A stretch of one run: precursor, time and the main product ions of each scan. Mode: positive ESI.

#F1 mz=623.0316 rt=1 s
# Intense [>40%]
477.985 540.004 623.031
# Moderate [10-40%]
331.944 351.951 393.963 413.971 415.966 455.983 475.989 558.015
# Faint [<10%]
269.923 287.935 289.930 290.915 291.927 311.938 329.947 333.939 353.946 373.956 395.959 457.978 541.007

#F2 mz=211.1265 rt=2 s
# Intense [>40%]
70.032 98.031 138.104 154.050 183.129 211.126
# Moderate [10-40%]
72.013 86.066 110.034 114.064 122.997 127.061 130.975 134.999 153.043 155.131
# Faint [<10%]
72.047 82.034 92.990 96.052 98.976 111.998 112.964 116.985 126.104 137.048 139.107 140.118 146.997 148.988 155.056 166.103 168.956 194.100 209.109

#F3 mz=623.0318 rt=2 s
# Intense [>40%]
540.004 623.031
# Moderate [10-40%]
331.944 393.963 413.972 415.966 455.983 475.990 477.985 558.015
# Faint [<10%]
125.966 269.923 287.935 289.931 290.916 291.926 311.938 329.948 351.951 353.946 373.956 395.959 457.979 541.006

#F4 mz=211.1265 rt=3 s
# Intense [>40%]
70.032 98.032 114.064 138.103 154.051 183.130 211.126
# Moderate [10-40%]
86.066 110.031 122.998 127.061 135.000 153.045 155.056 155.133
# Faint [<10%]
72.014 92.990 98.974 104.983 112.000 113.044 120.984 126.053 130.977 132.982 137.048 139.104 164.963 167.135 197.108 208.973

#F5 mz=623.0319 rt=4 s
# Intense [>40%]
540.004 623.032
# Moderate [10-40%]
331.943 393.964 413.971 415.966 455.983 475.989 477.985 558.015
# Faint [<10%]
269.924 287.935 289.932 290.915 311.936 329.948 333.940 351.951 353.947 373.956 395.959 457.979 541.006

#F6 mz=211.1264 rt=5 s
# Intense [>40%]
70.032 98.031 138.104 154.051 211.126
# Moderate [10-40%]
72.012 86.065 114.065 122.997 134.998 153.044 155.132 183.128
# Faint [<10%]
83.984 92.990 104.982 110.031 111.999 113.044 116.988 125.045 126.049 127.061 130.977 137.044 139.104 148.991 166.102 167.133

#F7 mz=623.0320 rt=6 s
# Intense [>40%]
540.004 623.032
# Moderate [10-40%]
331.944 393.964 413.970 415.966 455.982 475.990 477.985 558.015
# Faint [<10%]
125.966 269.924 287.935 289.931 290.916 291.927 311.935 329.949 333.940 351.952 353.947 373.956 395.959 457.978 541.006

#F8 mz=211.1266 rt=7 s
# Intense [>40%]
70.031 98.031 114.064 138.103 154.051 183.129 211.126
# Moderate [10-40%]
72.011 86.065 104.985 122.998 127.062 134.998 153.042 155.132
# Faint [<10%]
71.036 109.058 110.031 112.004 125.043 130.977 137.045 140.117 142.930 146.951 155.057 161.013 166.101 167.002 167.134 187.106 194.101 197.113 209.116

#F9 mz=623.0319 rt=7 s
# Intense [>40%]
540.004 623.032
# Moderate [10-40%]
331.944 393.964 413.970 415.965 455.983 475.989 477.986 558.015
# Faint [<10%]
269.923 287.935 289.931 290.915 291.927 329.948 333.940 351.952 353.946 373.957 395.959 457.978 541.006

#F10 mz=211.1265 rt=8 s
# Intense [>40%]
70.032 98.031 114.065 138.103 154.051 211.126
# Moderate [10-40%]
86.065 92.991 112.000 122.997 127.062 130.976 134.997 153.044 155.133 183.129 194.099
# Faint [<10%]
72.011 86.973 98.945 99.033 100.962 104.983 113.045 116.986 125.046 132.978 137.047 138.033 139.106 148.991 150.103 155.055 166.100 169.112

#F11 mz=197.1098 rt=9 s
# Intense [>40%]
70.032 124.086 154.052
# Moderate [10-40%]
72.048 98.031 98.947 100.047 116.960 124.993 132.933 137.045 141.115 150.945 153.043 169.112 197.110
# Faint [<10%]
70.926 71.036 72.904 83.984 109.049 112.001 114.920 120.982 126.053 129.970 134.975 138.993 142.931 155.059 180.081 195.093

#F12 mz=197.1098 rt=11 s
# Intense [>40%]
124.086 154.051
# Moderate [10-40%]
70.032 98.030 98.946 112.001 116.959 124.993 132.934 141.113 150.945 153.043 169.113 197.111
# Faint [<10%]
72.047 72.906 100.047 114.920 125.092 136.084 136.993 142.931 155.057

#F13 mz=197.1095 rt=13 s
# Intense [>40%]
70.032 132.933 154.051 197.109
# Moderate [10-40%]
72.904 98.031 98.946 124.086 124.993 141.116 150.946 153.044 169.113
# Faint [<10%]
70.925 72.047 90.917 97.043 100.045 110.031 112.000 114.921 116.959 120.980 127.062 134.977 136.999 137.047 138.993 140.997 152.085 152.990 168.959 173.965 180.081

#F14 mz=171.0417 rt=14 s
# Intense [>40%]
134.035
# Moderate [10-40%]
135.038 152.046
# Faint [<10%]
70.035 106.037 124.049 171.044

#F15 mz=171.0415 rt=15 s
# Intense [>40%]
134.035
# Moderate [10-40%]
135.039 152.048
# Faint [<10%]
106.037 124.050

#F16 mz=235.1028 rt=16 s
# Intense [>40%]
110.044 235.103
# Moderate [10-40%]
162.081
# Faint [<10%]
82.021 83.029 93.015 154.051 166.040 207.106 217.092

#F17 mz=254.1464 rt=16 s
# Intense [>40%]
167.097 195.094
# Moderate [10-40%]
98.031 125.045 194.110
# Faint [<10%]
70.032 196.097 254.146

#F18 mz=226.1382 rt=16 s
# Intense [>40%]
125.045 154.051 209.111
# Moderate [10-40%]
70.032 84.050 181.113
# Faint [<10%]
98.031 112.048 126.050 136.088 153.043 226.139

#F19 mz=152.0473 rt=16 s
# Intense [>40%]
134.035
# Moderate [10-40%]
77.006 80.018 94.035 106.037 135.004
# Faint [<10%]
79.024 81.026 105.016 108.018 110.008 123.042 124.048 135.040 152.046

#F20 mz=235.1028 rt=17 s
# Intense [>40%]
110.044 235.103
# Moderate [10-40%]
162.081
# Faint [<10%]
70.032 82.021 83.029 93.015 154.051 166.040 207.106 217.091

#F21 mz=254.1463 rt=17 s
# Intense [>40%]
167.097 195.094
# Moderate [10-40%]
98.031 125.045 194.110
# Faint [<10%]
122.071 196.097 254.146

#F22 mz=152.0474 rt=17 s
# Intense [>40%]
134.035
# Moderate [10-40%]
80.018 94.036 106.036 135.006
# Faint [<10%]
77.006 79.023 81.026 95.020 107.044 110.009 123.040 124.051 135.038

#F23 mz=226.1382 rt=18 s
# Intense [>40%]
125.045 154.051 209.111
# Moderate [10-40%]
70.032 84.050 181.114
# Faint [<10%]
98.031 112.049 126.050 136.088 153.043 226.138

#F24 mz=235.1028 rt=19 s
# Intense [>40%]
110.044 235.103
# Moderate [10-40%]
162.080
# Faint [<10%]
70.032 82.021 83.029 93.015 121.013 154.051 166.039 207.106 217.091

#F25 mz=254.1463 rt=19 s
# Intense [>40%]
167.096 195.094
# Moderate [10-40%]
98.031 125.045 194.109
# Faint [<10%]
70.032 196.096 254.146

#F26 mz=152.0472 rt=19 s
# Intense [>40%]
134.035 135.006
# Moderate [10-40%]
70.032 77.006 80.018 94.035 106.037 110.007
# Faint [<10%]
79.022 81.025 82.010 82.034 84.049 95.021 107.044 108.016 122.034 123.042 124.050 128.019 135.039

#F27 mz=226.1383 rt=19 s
# Intense [>40%]
125.045 154.051 209.110
# Moderate [10-40%]
70.032 84.050 181.113
# Faint [<10%]
98.031 110.044 112.049 126.049 136.088 141.079 153.043 169.076 226.139

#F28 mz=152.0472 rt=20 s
# Intense [>40%]
134.035
# Moderate [10-40%]
80.018 94.035 106.037 110.007 135.005
# Faint [<10%]
77.006 79.023 81.025 95.019 107.044 108.016 123.043 124.050 135.040

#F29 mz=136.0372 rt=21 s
# Intense [>40%]
119.009
# Moderate [10-40%]
77.007 91.024 91.995 103.026 121.038 136.037
# Faint [<10%]
94.011 95.019 105.016 120.011

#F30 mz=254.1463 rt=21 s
# Intense [>40%]
167.096 195.094
# Moderate [10-40%]
98.031 125.045 194.110
# Faint [<10%]
70.032 122.070 196.097 254.146

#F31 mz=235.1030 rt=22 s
# Intense [>40%]
110.044
# Moderate [10-40%]
82.021 162.081 235.103
# Faint [<10%]
70.032 83.029 93.015 121.014 154.051 207.105 217.091

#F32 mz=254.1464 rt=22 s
# Intense [>40%]
167.096 195.094
# Moderate [10-40%]
98.031 125.045 194.110
# Faint [<10%]
70.032 122.070 166.112 196.097 254.146

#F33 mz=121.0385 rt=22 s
# Intense [>40%]
77.007 91.024 103.026
# Moderate [10-40%]
81.003 92.028 93.037 94.011 95.019 102.019 105.016
# Faint [<10%]
65.005 78.009 80.019 104.029 118.038 121.038

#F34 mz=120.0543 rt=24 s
# Intense [>40%]
77.007 91.024 103.025
# Moderate [10-40%]
95.020 102.017 105.018 120.055
# Faint [<10%]
65.006 81.001 92.027 93.026 94.010 104.026 118.037

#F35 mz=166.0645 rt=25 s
# Intense [>40%]
103.026 120.054
# Moderate [10-40%]
91.024
# Faint [<10%]
77.007 79.022 93.040 104.029 121.058

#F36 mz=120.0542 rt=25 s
# Intense [>40%]
77.007 91.024 103.026
# Moderate [10-40%]
92.027 95.020 102.017 105.017 118.038
# Faint [<10%]
65.006 78.012 93.028 104.028 120.056

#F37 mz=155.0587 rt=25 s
# Intense [>40%]
70.032 82.034 155.059
# Moderate [10-40%]
85.009 98.032 99.064 127.061
# Faint [<10%]
68.016 71.036 83.040 103.025 110.033 114.015 124.038 130.042 138.031 153.041

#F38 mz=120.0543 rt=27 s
# Intense [>40%]
91.024 103.026
# Moderate [10-40%]
77.006 95.020 102.019 104.028 105.017 118.039 120.054
# Faint [<10%]
65.005 78.012 81.001 92.029

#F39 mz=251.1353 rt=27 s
# Intense [>40%]
195.094
# Moderate [10-40%]
110.044 125.045 167.096 178.113
# Faint [<10%]
70.032 98.031 194.109 196.097 251.135

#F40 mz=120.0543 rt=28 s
# Intense [>40%]
77.007 91.024 103.026
# Moderate [10-40%]
95.019 102.018 104.029 105.016 118.037 120.054
# Faint [<10%]
65.006 92.026 117.031

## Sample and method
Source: Propionibacterium sp.
Instrument: impact HD
Study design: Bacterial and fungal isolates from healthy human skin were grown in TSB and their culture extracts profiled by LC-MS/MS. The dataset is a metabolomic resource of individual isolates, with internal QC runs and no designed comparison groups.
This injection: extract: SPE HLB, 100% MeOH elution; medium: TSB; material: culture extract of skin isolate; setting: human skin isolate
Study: Human Skin Microbiome Isolates
Repository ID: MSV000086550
